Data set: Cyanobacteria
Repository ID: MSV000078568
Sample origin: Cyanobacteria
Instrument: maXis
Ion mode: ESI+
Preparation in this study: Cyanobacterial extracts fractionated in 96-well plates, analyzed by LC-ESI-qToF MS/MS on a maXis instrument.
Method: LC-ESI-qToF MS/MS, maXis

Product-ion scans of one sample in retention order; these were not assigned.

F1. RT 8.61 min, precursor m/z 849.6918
(214.180 : 1174)
(270.240 : 1396)
(271.241 : 306)
(435.306 : 478)
(436.337 : 10000)
(437.341 : 3447)
(438.343 : 619)
(559.265 : 218)

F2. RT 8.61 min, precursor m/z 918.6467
(235.130 : 590)
(371.187 : 611)
(405.141 : 633)
(422.248 : 666)
(431.302 : 677)
(436.339 : 10000)
(437.341 : 2325)
(457.267 : 928)
(458.272 : 1070)
(505.292 : 1539)
(506.299 : 1146)
(509.336 : 633)
(565.945 : 972)
(803.898 : 601)

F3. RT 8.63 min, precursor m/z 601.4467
(198.082 : 734)
(262.261 : 930)
(279.196 : 848)
(313.178 : 865)
(331.247 : 848)
(371.083 : 1028)
(436.334 : 815)
(462.239 : 1044)
(516.511 : 815)
(550.605 : 848)
(555.417 : 767)
(569.407 : 832)
(597.525 : 848)
(601.441 : 10000)

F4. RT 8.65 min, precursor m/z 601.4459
(134.032 : 643)
(205.110 : 786)
(228.196 : 1036)
(252.231 : 643)
(265.176 : 643)
(355.281 : 1000)
(415.255 : 655)
(489.323 : 690)
(529.800 : 703)
(536.274 : 655)
(598.326 : 1000)
(599.303 : 774)
(599.339 : 809)
(601.443 : 10000)

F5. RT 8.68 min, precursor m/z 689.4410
(184.105 : 986)
(191.144 : 897)
(194.158 : 837)
(215.109 : 912)
(255.170 : 1016)
(339.188 : 1271)
(345.186 : 837)
(385.205 : 837)
(387.218 : 1091)
(399.167 : 1181)
(436.329 : 1241)
(671.447 : 1106)
(687.420 : 9658)
(689.439 : 10000)

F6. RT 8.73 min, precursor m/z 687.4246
(227.101 : 1041)
(241.119 : 1029)
(274.155 : 840)
(299.126 : 966)
(302.076 : 740)
(339.192 : 1405)
(340.190 : 928)
(341.196 : 953)
(372.239 : 728)
(387.217 : 1431)
(399.177 : 1469)
(683.438 : 1004)
(684.435 : 2008)
(687.419 : 10000)

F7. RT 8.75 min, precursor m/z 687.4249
(159.113 : 809)
(169.042 : 775)
(215.102 : 609)
(313.177 : 775)
(339.194 : 2292)
(385.195 : 797)
(387.211 : 642)
(582.797 : 609)
(683.455 : 731)
(684.438 : 1141)
(685.349 : 709)
(685.395 : 1063)
(685.437 : 1218)
(687.420 : 10000)

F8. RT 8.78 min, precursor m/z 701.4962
(304.240 : 865)
(335.214 : 1260)
(357.187 : 1245)
(371.223 : 880)
(399.174 : 1562)
(465.215 : 1381)
(593.343 : 1062)
(617.344 : 1047)
(618.351 : 956)
(685.472 : 850)
(687.408 : 1214)
(699.446 : 1305)
(699.495 : 1199)
(701.493 : 10000)

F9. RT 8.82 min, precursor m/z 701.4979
(340.217 : 444)
(357.205 : 444)
(391.241 : 571)
(393.217 : 451)
(397.237 : 489)
(399.172 : 476)
(430.916 : 654)
(517.349 : 438)
(617.334 : 540)
(649.457 : 432)
(688.419 : 578)
(698.410 : 457)
(699.481 : 7148)
(701.495 : 10000)

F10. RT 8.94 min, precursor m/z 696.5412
(149.132 : 2715)
(171.150 : 3147)
(203.177 : 4956)
(243.171 : 2457)
(262.174 : 2500)
(273.185 : 3923)
(325.242 : 4312)
(381.089 : 2585)
(415.280 : 2544)
(607.484 : 3232)
(661.506 : 10000)
(662.501 : 4438)
(679.512 : 6636)
(680.516 : 4697)

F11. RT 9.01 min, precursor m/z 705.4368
(303.166 : 830)
(319.227 : 844)
(345.199 : 830)
(349.193 : 897)
(373.258 : 964)
(425.204 : 991)
(617.348 : 1754)
(618.347 : 1017)
(669.520 : 803)
(688.415 : 803)
(701.485 : 991)
(702.489 : 1379)
(703.468 : 3828)
(705.433 : 10000)

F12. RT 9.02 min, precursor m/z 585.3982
(125.094 : 934)
(173.097 : 974)
(201.128 : 914)
(282.211 : 875)
(332.172 : 934)
(333.250 : 1133)
(359.290 : 1133)
(362.947 : 914)
(441.251 : 875)
(525.274 : 895)
(549.775 : 1053)
(551.323 : 1173)
(583.352 : 1710)
(585.395 : 10000)

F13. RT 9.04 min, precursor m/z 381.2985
(109.099 : 1383)
(123.123 : 733)
(145.103 : 817)
(224.051 : 800)
(243.024 : 800)
(245.223 : 783)
(264.241 : 983)
(306.314 : 817)
(307.263 : 1083)
(318.112 : 817)
(338.276 : 883)
(378.312 : 817)
(379.284 : 1866)
(381.296 : 10000)

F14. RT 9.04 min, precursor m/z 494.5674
(160.078 : 515)
(183.108 : 603)
(220.934 : 526)
(250.068 : 581)
(295.183 : 515)
(327.247 : 515)
(329.183 : 537)
(337.205 : 526)
(357.154 : 713)
(406.209 : 515)
(434.305 : 636)
(444.191 : 636)
(458.325 : 625)
(494.565 : 10000)

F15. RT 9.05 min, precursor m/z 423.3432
(97.096 : 627)
(113.091 : 627)
(211.135 : 1030)
(255.008 : 806)
(256.039 : 776)
(285.148 : 597)
(295.193 : 627)
(345.201 : 701)
(382.290 : 717)
(385.242 : 642)
(406.383 : 671)
(421.238 : 955)
(421.327 : 2358)
(423.344 : 10000)

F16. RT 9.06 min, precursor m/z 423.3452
(97.033 : 707)
(134.104 : 587)
(139.098 : 564)
(149.023 : 551)
(219.142 : 671)
(223.111 : 551)
(254.110 : 576)
(259.048 : 576)
(266.076 : 528)
(299.363 : 540)
(336.066 : 528)
(347.294 : 551)
(421.325 : 2710)
(423.345 : 10000)

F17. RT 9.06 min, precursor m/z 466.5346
(149.032 : 491)
(177.095 : 540)
(218.095 : 393)
(227.107 : 425)
(242.284 : 442)
(327.950 : 475)
(361.743 : 434)
(367.215 : 508)
(383.191 : 401)
(395.248 : 466)
(409.139 : 442)
(451.398 : 425)
(463.281 : 425)
(466.533 : 10000)

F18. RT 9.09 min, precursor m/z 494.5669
(135.109 : 572)
(167.144 : 605)
(207.068 : 482)
(270.320 : 482)
(273.190 : 504)
(283.182 : 493)
(334.124 : 527)
(387.257 : 527)
(437.306 : 493)
(451.313 : 875)
(491.403 : 616)
(492.424 : 639)
(492.555 : 740)
(494.564 : 10000)

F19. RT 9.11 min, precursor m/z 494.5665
(97.066 : 429)
(121.104 : 422)
(195.080 : 437)
(227.079 : 391)
(284.264 : 629)
(307.681 : 445)
(365.219 : 506)
(457.123 : 460)
(477.358 : 552)
(489.275 : 399)
(491.479 : 406)
(491.540 : 491)
(492.294 : 529)
(494.565 : 10000)

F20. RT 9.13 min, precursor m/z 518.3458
(168.068 : 1194)
(190.043 : 1370)
(208.053 : 1272)
(221.064 : 2524)
(270.317 : 1213)
(271.165 : 1526)
(276.079 : 2720)
(344.240 : 1155)
(500.337 : 1370)
(501.333 : 1370)
(503.315 : 1566)
(515.440 : 2544)
(516.446 : 1252)
(518.342 : 10000)

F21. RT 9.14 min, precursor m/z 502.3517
(112.050 : 1335)
(171.116 : 1897)
(223.066 : 1124)
(223.129 : 1007)
(231.128 : 1218)
(311.191 : 1851)
(374.303 : 4614)
(375.303 : 2225)
(437.233 : 1851)
(458.277 : 1077)
(499.357 : 5972)
(500.169 : 1077)
(500.363 : 6465)
(502.351 : 10000)

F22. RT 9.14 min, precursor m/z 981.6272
(229.048 : 1196)
(262.081 : 1134)
(403.261 : 1526)
(441.297 : 1340)
(481.308 : 1134)
(497.358 : 1134)
(502.339 : 2433)
(503.362 : 3257)
(504.373 : 2433)
(533.352 : 1176)
(657.399 : 1793)
(977.721 : 1299)
(979.577 : 2083)
(981.621 : 10000)

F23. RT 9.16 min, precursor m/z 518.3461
(187.118 : 1151)
(190.048 : 953)
(208.057 : 971)
(231.102 : 971)
(242.190 : 1169)
(276.084 : 3579)
(432.279 : 971)
(497.320 : 917)
(500.335 : 1169)
(515.369 : 1475)
(515.406 : 1331)
(515.435 : 1816)
(516.439 : 1295)
(518.345 : 10000)

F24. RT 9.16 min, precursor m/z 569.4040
(131.049 : 459)
(189.886 : 392)
(194.089 : 392)
(201.088 : 409)
(212.032 : 392)
(239.059 : 409)
(262.178 : 384)
(321.183 : 484)
(362.922 : 442)
(386.082 : 434)
(417.275 : 659)
(436.256 : 400)
(507.218 : 425)
(569.401 : 10000)

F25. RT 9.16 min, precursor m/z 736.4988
(133.101 : 806)
(189.026 : 656)
(241.135 : 624)
(284.103 : 570)
(375.226 : 570)
(391.206 : 677)
(460.252 : 624)
(461.272 : 968)
(489.763 : 570)
(732.555 : 613)
(733.410 : 699)
(733.510 : 1129)
(734.462 : 1022)
(736.493 : 10000)

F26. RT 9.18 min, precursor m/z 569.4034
(179.109 : 310)
(245.095 : 278)
(262.178 : 300)
(284.217 : 283)
(311.160 : 326)
(336.320 : 417)
(395.271 : 300)
(406.228 : 289)
(418.282 : 369)
(430.918 : 374)
(503.361 : 390)
(566.458 : 374)
(567.383 : 524)
(569.401 : 10000)

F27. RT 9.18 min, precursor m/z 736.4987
(107.050 : 1215)
(131.003 : 1259)
(178.079 : 1194)
(218.088 : 1130)
(288.914 : 1385)
(328.948 : 1130)
(369.212 : 1279)
(371.149 : 1151)
(460.250 : 1791)
(461.260 : 1620)
(717.519 : 1109)
(733.427 : 1642)
(733.488 : 1599)
(736.492 : 10000)

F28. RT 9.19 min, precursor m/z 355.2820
(123.114 : 759)
(133.091 : 1006)
(167.034 : 702)
(206.004 : 797)
(250.184 : 816)
(275.121 : 683)
(288.928 : 778)
(315.289 : 759)
(339.316 : 778)
(341.178 : 778)
(352.300 : 721)
(353.212 : 683)
(353.278 : 778)
(355.280 : 10000)

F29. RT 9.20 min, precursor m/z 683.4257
(144.073 : 996)
(162.092 : 1097)
(192.062 : 975)
(236.160 : 1138)
(257.091 : 996)
(267.167 : 975)
(273.219 : 1199)
(292.001 : 1077)
(399.187 : 1240)
(400.181 : 1016)
(484.260 : 996)
(613.338 : 1138)
(627.402 : 1281)
(683.428 : 10000)

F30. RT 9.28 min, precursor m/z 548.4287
(193.142 : 798)
(221.173 : 759)
(222.181 : 778)
(235.185 : 798)
(262.176 : 10000)
(263.178 : 2247)
(276.194 : 3357)
(290.204 : 3687)
(291.208 : 1235)
(374.302 : 2179)
(375.310 : 1226)
(376.314 : 1109)
(503.422 : 905)
(548.426 : 1216)

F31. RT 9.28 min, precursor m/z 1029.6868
(153.088 : 1390)
(193.089 : 1444)
(211.039 : 1417)
(349.235 : 1417)
(645.468 : 1952)
(678.365 : 1792)
(699.436 : 1417)
(703.471 : 1658)
(704.490 : 1390)
(717.446 : 2246)
(1025.605 : 1844)
(1026.557 : 1711)
(1027.587 : 1631)
(1029.677 : 10000)

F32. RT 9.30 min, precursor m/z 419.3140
(127.110 : 710)
(174.026 : 758)
(213.082 : 790)
(256.131 : 806)
(338.239 : 693)
(349.179 : 710)
(363.296 : 774)
(371.053 : 806)
(376.286 : 677)
(377.291 : 839)
(384.328 : 661)
(417.153 : 1081)
(417.289 : 710)
(419.312 : 10000)

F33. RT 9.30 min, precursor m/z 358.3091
(145.064 : 683)
(177.109 : 892)
(242.996 : 740)
(270.109 : 854)
(355.272 : 854)
(356.248 : 1063)
(356.283 : 2581)
(358.307 : 10000)

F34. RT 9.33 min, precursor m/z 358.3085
(97.066 : 916)
(156.124 : 856)
(202.064 : 1355)
(205.116 : 837)
(227.205 : 837)
(283.151 : 996)
(288.911 : 837)
(293.134 : 876)
(293.203 : 956)
(323.090 : 757)
(341.329 : 737)
(355.287 : 1355)
(356.278 : 1295)
(358.304 : 10000)

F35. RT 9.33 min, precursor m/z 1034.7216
(262.181 : 2751)
(293.097 : 1341)
(313.275 : 1728)
(548.430 : 2954)
(549.438 : 1501)
(703.479 : 1387)
(721.479 : 1568)
(845.964 : 1341)
(1017.571 : 1364)
(1029.676 : 2001)
(1030.691 : 5706)
(1031.696 : 6502)
(1032.699 : 2273)
(1034.714 : 10000)

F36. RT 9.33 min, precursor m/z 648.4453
(145.103 : 317)
(169.052 : 206)
(266.169 : 210)
(270.137 : 210)
(389.193 : 223)
(414.232 : 236)
(443.289 : 223)
(449.285 : 223)
(450.188 : 249)
(472.879 : 219)
(475.295 : 343)
(619.357 : 214)
(627.466 : 292)
(648.444 : 10000)

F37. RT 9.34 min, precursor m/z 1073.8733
(192.133 : 714)
(221.174 : 1417)
(262.176 : 6885)
(263.179 : 1483)
(374.300 : 1980)
(375.303 : 876)
(376.316 : 627)
(502.424 : 682)
(523.624 : 736)
(548.360 : 823)
(548.427 : 10000)
(549.428 : 2998)
(550.432 : 812)
(559.332 : 682)

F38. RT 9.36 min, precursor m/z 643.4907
(156.138 : 1163)
(200.163 : 10000)
(201.169 : 2139)
(282.178 : 896)
(301.142 : 928)
(458.938 : 818)
(507.411 : 975)
(536.311 : 1226)
(606.404 : 881)
(626.463 : 3552)
(627.461 : 2233)
(640.422 : 1431)
(641.389 : 1069)
(643.487 : 5269)

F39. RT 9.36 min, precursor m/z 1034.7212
(223.093 : 1501)
(277.223 : 1864)
(447.300 : 1598)
(456.213 : 1429)
(523.394 : 1356)
(534.396 : 1501)
(548.420 : 2712)
(755.406 : 1453)
(1029.687 : 3922)
(1030.684 : 8714)
(1031.690 : 8960)
(1032.601 : 1501)
(1032.700 : 3872)
(1034.720 : 10000)

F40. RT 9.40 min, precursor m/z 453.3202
(146.075 : 506)
(173.133 : 423)
(215.139 : 547)
(228.230 : 433)
(242.289 : 536)
(284.151 : 547)
(331.154 : 423)
(347.342 : 423)
(393.217 : 536)
(413.279 : 485)
(415.264 : 423)
(437.447 : 433)
(451.220 : 485)
(453.318 : 10000)

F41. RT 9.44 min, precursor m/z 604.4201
(228.023 : 167)
(241.128 : 111)
(250.004 : 252)
(277.105 : 113)
(405.251 : 130)
(431.267 : 128)
(492.292 : 111)
(503.271 : 132)
(546.550 : 109)
(601.401 : 174)
(601.449 : 204)
(602.381 : 121)
(602.428 : 117)
(604.416 : 10000)

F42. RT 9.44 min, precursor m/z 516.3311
(125.058 : 816)
(142.156 : 833)
(159.120 : 986)
(206.037 : 1276)
(219.048 : 1241)
(220.051 : 850)
(249.180 : 901)
(270.309 : 800)
(274.068 : 3774)
(297.900 : 884)
(350.322 : 884)
(362.928 : 800)
(514.304 : 1445)
(516.328 : 10000)

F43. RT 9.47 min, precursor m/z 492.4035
(94.026 : 930)
(144.076 : 847)
(158.127 : 1096)
(196.101 : 864)
(221.174 : 7124)
(222.179 : 1594)
(236.159 : 1213)
(262.176 : 10000)
(263.179 : 2358)
(270.314 : 1760)
(374.302 : 3870)
(375.308 : 1677)
(376.325 : 1877)
(461.422 : 847)

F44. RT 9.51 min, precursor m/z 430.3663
(158.972 : 435)
(159.000 : 435)
(226.951 : 2025)
(256.081 : 460)
(264.089 : 427)
(266.140 : 418)
(287.833 : 443)
(342.186 : 460)
(375.202 : 460)
(380.213 : 443)
(389.289 : 686)
(391.266 : 443)
(415.256 : 920)
(430.366 : 10000)

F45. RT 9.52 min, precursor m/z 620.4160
(135.085 : 1769)
(243.136 : 1701)
(328.920 : 1735)
(379.176 : 1735)
(458.273 : 5307)
(459.249 : 3231)
(460.257 : 2518)
(474.278 : 2143)
(475.281 : 2687)
(481.243 : 2687)
(617.375 : 1769)
(617.460 : 3163)
(618.438 : 2518)
(620.415 : 10000)

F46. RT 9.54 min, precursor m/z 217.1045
(52.901 : 695)
(71.976 : 583)
(144.093 : 583)
(145.016 : 486)
(156.040 : 681)
(156.137 : 736)
(161.130 : 681)
(164.105 : 944)
(206.261 : 695)
(207.148 : 514)
(215.121 : 1069)
(215.127 : 528)
(215.182 : 639)
(217.103 : 10000)

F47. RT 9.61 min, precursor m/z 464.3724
(198.186 : 184)
(214.183 : 251)
(239.149 : 257)
(242.210 : 1656)
(243.214 : 286)
(244.208 : 184)
(270.239 : 1256)
(271.245 : 502)
(298.274 : 1316)
(299.276 : 480)
(339.306 : 210)
(377.303 : 194)
(423.223 : 178)
(464.372 : 10000)

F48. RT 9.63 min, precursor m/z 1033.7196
(279.197 : 1317)
(317.204 : 1451)
(323.209 : 1384)
(369.198 : 1250)
(469.265 : 1071)
(575.424 : 1094)
(609.361 : 1094)
(617.389 : 1071)
(702.472 : 1161)
(1029.537 : 1094)
(1029.678 : 4575)
(1030.692 : 3660)
(1031.698 : 7656)
(1033.718 : 10000)

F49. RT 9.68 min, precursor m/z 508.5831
(120.092 : 537)
(183.105 : 537)
(221.120 : 649)
(249.148 : 604)
(256.262 : 559)
(311.111 : 582)
(319.215 : 727)
(367.176 : 537)
(377.290 : 526)
(385.722 : 537)
(397.177 : 626)
(443.800 : 548)
(505.366 : 582)
(508.579 : 10000)

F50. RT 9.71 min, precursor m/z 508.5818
(133.082 : 671)
(179.066 : 737)
(193.103 : 645)
(196.063 : 684)
(247.165 : 698)
(256.299 : 632)
(270.318 : 658)
(326.297 : 632)
(355.284 : 1263)
(487.392 : 658)
(494.374 : 658)
(494.404 : 1158)
(505.342 : 1250)
(508.579 : 10000)

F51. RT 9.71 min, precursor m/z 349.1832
(64.977 : 705)
(156.075 : 705)
(157.083 : 1021)
(201.176 : 705)
(212.113 : 909)
(237.161 : 705)
(269.070 : 723)
(277.142 : 760)
(309.152 : 742)
(347.125 : 687)
(347.168 : 1855)
(347.248 : 519)
(347.294 : 1002)
(349.181 : 10000)

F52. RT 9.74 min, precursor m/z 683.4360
(166.082 : 1166)
(197.982 : 1233)
(217.123 : 1144)
(244.114 : 1345)
(326.171 : 1099)
(327.157 : 1144)
(355.134 : 1188)
(385.250 : 1211)
(405.102 : 1099)
(419.301 : 1076)
(501.764 : 1099)
(681.426 : 2040)
(681.464 : 1838)
(683.429 : 10000)

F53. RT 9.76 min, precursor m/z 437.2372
(147.112 : 1129)
(291.253 : 1050)
(292.181 : 1287)
(307.311 : 1627)
(311.297 : 2021)
(373.315 : 1024)
(374.277 : 971)
(392.298 : 1102)
(393.272 : 1076)
(399.256 : 1181)
(405.363 : 1417)
(434.357 : 997)
(435.299 : 1312)
(437.232 : 10000)

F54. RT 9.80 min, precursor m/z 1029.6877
(185.014 : 565)
(274.154 : 554)
(465.212 : 652)
(490.288 : 533)
(595.382 : 674)
(607.806 : 609)
(699.434 : 815)
(701.469 : 935)
(701.999 : 544)
(703.463 : 739)
(717.443 : 1445)
(721.504 : 859)
(1027.659 : 2708)
(1029.680 : 10000)

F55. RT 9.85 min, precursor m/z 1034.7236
(162.053 : 1172)
(162.929 : 1195)
(165.062 : 1129)
(275.197 : 1106)
(298.117 : 1217)
(432.216 : 1261)
(629.335 : 1527)
(700.454 : 1637)
(704.488 : 1349)
(1029.690 : 5090)
(1030.688 : 9495)
(1031.694 : 10000)
(1032.693 : 5798)
(1034.714 : 7634)

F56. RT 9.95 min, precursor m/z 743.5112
(129.994 : 1141)
(177.997 : 1210)
(227.181 : 1141)
(247.131 : 1119)
(264.066 : 1096)
(361.240 : 1187)
(429.299 : 1165)
(430.917 : 2101)
(481.191 : 1096)
(549.305 : 1119)
(617.387 : 1438)
(739.446 : 1438)
(741.496 : 2329)
(743.506 : 10000)

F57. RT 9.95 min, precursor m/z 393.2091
(149.020 : 724)
(163.148 : 739)
(221.236 : 667)
(273.200 : 840)
(282.188 : 710)
(307.140 : 782)
(309.093 : 681)
(362.186 : 942)
(390.341 : 782)
(391.104 : 681)
(391.215 : 826)
(391.248 : 696)
(391.299 : 1232)
(393.209 : 10000)

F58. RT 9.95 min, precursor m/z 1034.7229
(187.148 : 1486)
(307.154 : 1724)
(336.934 : 1512)
(462.155 : 1486)
(522.591 : 1512)
(523.608 : 2308)
(691.529 : 1565)
(709.460 : 1697)
(1029.662 : 2998)
(1030.685 : 3342)
(1031.694 : 6340)
(1032.585 : 1697)
(1032.691 : 3953)
(1034.719 : 10000)

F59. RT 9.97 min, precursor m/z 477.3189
(125.132 : 1517)
(171.066 : 1608)
(171.142 : 1608)
(177.099 : 1399)
(221.085 : 1370)
(234.109 : 1608)
(256.316 : 1577)
(288.039 : 1637)
(302.373 : 1459)
(441.761 : 1815)
(475.255 : 1517)
(475.433 : 1488)
(475.499 : 1339)
(477.320 : 10000)

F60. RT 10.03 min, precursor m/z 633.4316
(103.073 : 1135)
(119.084 : 1227)
(147.984 : 952)
(158.961 : 1227)
(226.949 : 2289)
(362.922 : 1007)
(375.220 : 897)
(409.320 : 989)
(430.914 : 1337)
(434.392 : 1007)
(629.459 : 1044)
(631.406 : 1227)
(631.452 : 2399)
(633.429 : 10000)
